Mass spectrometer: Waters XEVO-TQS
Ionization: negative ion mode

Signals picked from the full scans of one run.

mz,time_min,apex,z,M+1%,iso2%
217.283,3.05,1.1e7,-,-,-
214.338,3.05,8.7e6,-,-,-
216.386,3.05,7.9e6,-,-,-
205.311,3.05,5.9e6,-,-,-
214.210,3.05,4.4e6,-,-,-
200.765,3.05,4.1e6,-,-,-
217.411,3.05,4.0e6,-,-,-
208.064,3.05,3.2e6,-,-,-
303.772,3.05,2.9e6,-,-,-
201.342,3.05,2.8e6,-,-,-
212.929,3.09,1.3e7,-,-,-
212.289,3.09,6.7e6,-,-,-
201.086,3.09,4.5e6,-,-,-
298.906,3.09,3.7e6,-,-,-
298.522,3.09,3.2e6,-,-,-
299.098,3.09,2.8e6,-,-,-
301.659,3.09,2.5e6,-,-,-
207.360,3.09,2.1e6,-,-,-
212.417,3.14,9.0e6,-,-,-
298.970,3.14,3.9e6,-,-,-
146.859,3.14,3.6e6,-,-,-
217.475,3.14,3.1e6,-,-,-
303.579,3.14,3.0e6,-,-,-
294.617,3.14,2.6e6,-,-,-
299.162,3.14,2.4e6,-,-,-
299.034,3.14,2.4e6,-,-,-
216.450,3.18,1.2e7,-,-,-
140.585,3.18,1.1e7,-,-,-
58.442,3.18,5.0e6,-,-,-
216.258,3.18,4.0e6,-,-,-
207.936,3.18,3.8e6,-,-,-
201.214,3.18,3.7e6,-,-,-
303.900,3.18,3.6e6,-,-,-
301.723,3.18,3.1e6,-,-,-
305.692,3.18,2.8e6,-,-,-
477.699,3.18,2.7e6,-,-,-
303.708,3.18,2.6e6,-,-,-
292.889,3.18,2.5e6,-,-,-
314.334,3.18,2.4e6,-,-,-
301.531,3.18,2.3e6,-,-,-
124.323,3.18,2.0e6,-,-,-
212.353,3.23,9.2e6,-,-,-
303.964,3.23,4.8e6,-,-,-
303.451,3.23,4.0e6,-,-,-
303.323,3.23,3.7e6,-,-,-
303.644,3.23,3.5e6,-,-,-
478.595,3.23,3.2e6,-,-,-
303.387,3.23,3.1e6,-,-,-
303.836,3.23,2.8e6,-,-,-
140.393,3.23,2.7e6,-,-,-
207.424,3.23,2.5e6,-,-,-
303.195,3.23,2.5e6,-,-,-
292.697,3.23,2.4e6,-,-,-
314.270,3.23,2.2e6,-,-,-
305.436,3.23,1.8e6,-,-,-
61.963,3.27,5.9e6,-,-,-
127.781,3.27,5.1e6,-,-,-
146.923,3.27,4.9e6,-,-,-
127.845,3.27,4.9e6,-,-,-
207.872,3.27,4.8e6,-,-,-
62.155,3.27,4.1e6,-,-,-
150.573,3.27,3.7e6,-,-,-
127.717,3.27,3.3e6,-,-,-
128.037,3.27,3.3e6,-,-,-
217.987,3.27,3.1e6,-,-,-
294.809,3.27,2.9e6,-,-,-
294.873,3.27,2.9e6,-,-,-
297.434,3.27,2.9e6,-,-,-
294.681,3.27,2.8e6,-,-,-
115.360,3.27,2.7e6,-,-,-
294.553,3.27,2.6e6,-,-,-
127.524,3.27,2.6e6,-,-,-
207.488,3.27,2.6e6,-,-,-
340.069,3.27,2.0e6,-,-,-
217.923,3.27,2.0e6,-,-,-
206.335,3.27,1.9e6,-,-,-
338.661,3.31,5.3e6,-,-,-
297.050,3.31,5.1e6,-,-,-
283.862,3.31,4.7e6,-,-,-
284.374,3.31,4.6e6,-,-,-
150.637,3.31,4.3e6,-,-,-
296.794,3.31,4.1e6,-,-,-
312.414,3.31,3.7e6,-,-,-
204.287,3.31,3.5e6,-,-,-
61.643,3.31,3.0e6,-,-,-
61.579,3.31,3.0e6,-,-,-
479.171,3.31,2.3e6,-,-,-
450.878,3.31,2.1e6,-,-,-
283.542,3.36,1.3e7,-,-,-
449.981,3.36,8.8e6,-,-,-
324.641,3.36,8.3e6,-,-,-
324.577,3.36,8.2e6,-,-,-
449.853,3.36,7.3e6,-,-,-
254.606,3.36,6.9e6,-,-,-
449.725,3.36,6.8e6,-,-,-
283.926,3.36,5.7e6,-,-,-
478.147,3.36,5.4e6,-,-,-
296.730,3.36,5.1e6,-,-,-
325.537,3.36,4.9e6,-,-,-
478.531,3.36,4.9e6,-,-,-
338.853,3.36,4.9e6,-,-,-
284.438,3.36,4.8e6,-,-,-
61.899,3.36,4.7e6,-,-,-
338.725,3.36,4.6e6,-,-,-
296.538,3.36,4.1e6,-,-,-
61.771,3.36,4.1e6,-,-,-
297.114,3.36,4.0e6,-,-,-
312.734,3.36,3.8e6,-,-,-
478.659,3.36,3.7e6,-,-,-
312.990,3.36,3.7e6,-,-,-
296.602,3.36,3.5e6,-,-,-
255.886,3.36,3.4e6,-,-,-
326.177,3.36,3.0e6,-,-,-
311.774,3.36,2.7e6,-,-,-
451.198,3.36,2.7e6,-,-,-
326.113,3.36,2.6e6,-,-,-
325.857,3.36,2.5e6,-,-,-
325.985,3.36,2.5e6,-,-,-
256.526,3.36,2.4e6,-,-,-
325.665,3.36,2.3e6,-,-,-
117.345,3.36,2.3e6,-,-,-
478.787,3.36,1.8e6,-,-,-
254.734,3.40,1.4e7,-,-,-
255.502,3.40,1.3e7,-,-,-
114.400,3.40,1.2e7,-,-,-
325.025,3.40,1.2e7,-,-,-
254.670,3.40,1.2e7,-,-,-
324.897,3.40,1.1e7,-,-,-
325.345,3.40,9.1e6,-,-,-
450.173,3.40,8.6e6,-,-,-
450.302,3.40,8.5e6,-,-,-
450.237,3.40,8.5e6,-,-,-
325.409,3.40,8.5e6,-,-,-
449.917,3.40,7.2e6,-,-,-
339.301,3.40,5.8e6,-,-,-
284.182,3.40,5.6e6,-,-,-
477.891,3.40,5.4e6,-,-,-
179.382,3.40,5.2e6,-,-,-
284.246,3.40,5.0e6,-,-,-
282.582,3.40,4.7e6,-,-,-
61.835,3.40,4.3e6,-,-,-
256.206,3.40,4.1e6,-,-,-
256.334,3.40,3.7e6,-,-,-
312.158,3.40,3.5e6,-,-,-
311.902,3.40,2.8e6,-,-,-
325.793,3.40,2.7e6,-,-,-
451.262,3.40,2.5e6,-,-,-
478.851,3.40,2.3e6,-,-,-
479.299,3.40,2.3e6,-,-,-
451.454,3.40,2.2e6,-,-,-
311.710,3.40,2.2e6,-,-,-
478.979,3.40,2.1e6,-,-,-
227.270,3.40,2.1e6,-,-,-
284.630,3.40,2.1e6,-,-,-
134.695,3.40,1.8e6,-,-,-
116.897,3.44,1.4e7,-,-,-
310.685,3.44,9.5e6,-,-,-
450.366,3.44,8.8e6,-,-,-
338.789,3.44,6.4e6,-,-,-
478.339,3.44,5.7e6,-,-,-
205.247,3.44,5.2e6,-,-,-
478.467,3.44,5.0e6,-,-,-
256.014,3.44,4.7e6,-,-,-
297.242,3.44,4.7e6,-,-,-
62.091,3.44,4.3e6,-,-,-
449.661,3.44,4.3e6,-,-,-
310.493,3.44,3.8e6,-,-,-
256.462,3.44,3.4e6,-,-,-
284.502,3.44,3.4e6,-,-,-
311.838,3.44,2.7e6,-,-,-
338.533,3.44,2.5e6,-,-,-
121.378,3.44,2.1e6,-,-,-
95.128,3.44,1.8e6,-,-,-
164.593,3.49,1.2e7,-,-,-
165.234,3.49,1.1e7,-,-,-
164.529,3.49,1.1e7,-,-,-
325.089,3.49,1.1e7,-,-,-
120.994,3.49,9.1e6,-,-,-
165.298,3.49,8.7e6,-,-,-
283.606,3.49,8.5e6,-,-,-
450.109,3.49,8.3e6,-,-,-
117.217,3.49,7.9e6,-,-,-
165.362,3.49,7.0e6,-,-,-
120.930,3.49,6.9e6,-,-,-
121.058,3.49,6.6e6,-,-,-
120.866,3.49,6.3e6,-,-,-
120.738,3.49,6.2e6,-,-,-
255.630,3.49,6.1e6,-,-,-
121.122,3.49,5.3e6,-,-,-
120.674,3.49,5.2e6,-,-,-
256.398,3.49,4.9e6,-,-,-
478.403,3.49,4.8e6,-,-,-
256.270,3.49,4.6e6,-,-,-
120.610,3.49,4.3e6,-,-,-
62.027,3.49,4.1e6,-,-,-
312.286,3.49,3.9e6,-,-,-
164.401,3.49,3.9e6,-,-,-
338.597,3.49,3.4e6,-,-,-
477.763,3.49,2.9e6,-,-,-
325.921,3.49,2.5e6,-,-,-
